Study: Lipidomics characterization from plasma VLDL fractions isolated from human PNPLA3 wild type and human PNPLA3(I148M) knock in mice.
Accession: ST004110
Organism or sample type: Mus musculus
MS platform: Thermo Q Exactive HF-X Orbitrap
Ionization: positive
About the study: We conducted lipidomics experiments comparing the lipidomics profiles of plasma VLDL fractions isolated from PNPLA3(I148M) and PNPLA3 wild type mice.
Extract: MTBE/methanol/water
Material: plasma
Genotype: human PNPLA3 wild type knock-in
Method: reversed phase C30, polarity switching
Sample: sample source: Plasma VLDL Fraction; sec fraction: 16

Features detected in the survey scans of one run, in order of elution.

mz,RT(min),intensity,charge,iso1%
260.183,25.58,2.0e5,-,-
223.131,25.60,1.2e5,-,-
211.144,25.60,1.0e5,-,-
285.203,25.61,2.2e5,-,-
359.215,25.61,2.1e5,-,-
274.166,25.61,1.5e5,-,-
296.191,25.61,1.5e5,-,-
208.156,25.61,1.2e5,-,-
310.198,25.61,1.1e5,-,-
220.935,25.63,1.4e5,-,-
201.008,25.63,1.3e5,-,-
223.989,25.63,1.1e5,-,-
242.161,25.64,3.6e5,-,-
301.198,25.64,2.0e5,-,-
248.162,25.64,1.8e5,-,-
228.165,25.64,1.2e5,-,-
221.151,25.64,1.0e5,-,-
228.190,25.66,2.1e5,-,-
294.167,25.67,2.9e5,-,-
244.086,25.67,1.1e5,-,-
324.178,25.67,9.9e4,-,-
261.167,25.69,1.2e5,-,-
225.161,25.70,2.8e5,-,-
231.157,25.70,1.0e5,-,-
212.114,25.72,1.7e5,-,-
262.121,25.72,1.1e5,-,-
353.124,25.72,1.1e5,-,-
248.106,25.73,3.8e5,-,-
316.002,25.73,2.4e5,-,-
399.244,25.73,2.2e5,-,-
294.111,25.75,3.5e5,-,-
296.109,25.75,1.7e5,-,-
337.209,25.75,9.9e4,-,-
245.054,25.78,4.6e5,-,-
351.128,25.78,2.8e5,-,-
209.043,25.78,1.4e5,-,-
376.164,25.78,1.1e5,-,-
418.880,25.78,1.1e5,-,-
220.070,25.79,2.2e5,-,-
250.104,25.79,1.8e5,-,-
296.971,25.81,2.7e5,-,-
247.050,25.82,1.9e5,-,-
323.931,25.88,1.6e5,-,-
350.892,25.88,1.1e5,-,-
226.050,25.90,1.0e5,-,-
225.066,25.97,2.1e5,-,-
224.068,26.00,1.0e5,-,-
371.170,26.32,1.3e5,-,-
417.176,26.40,1.8e5,-,-
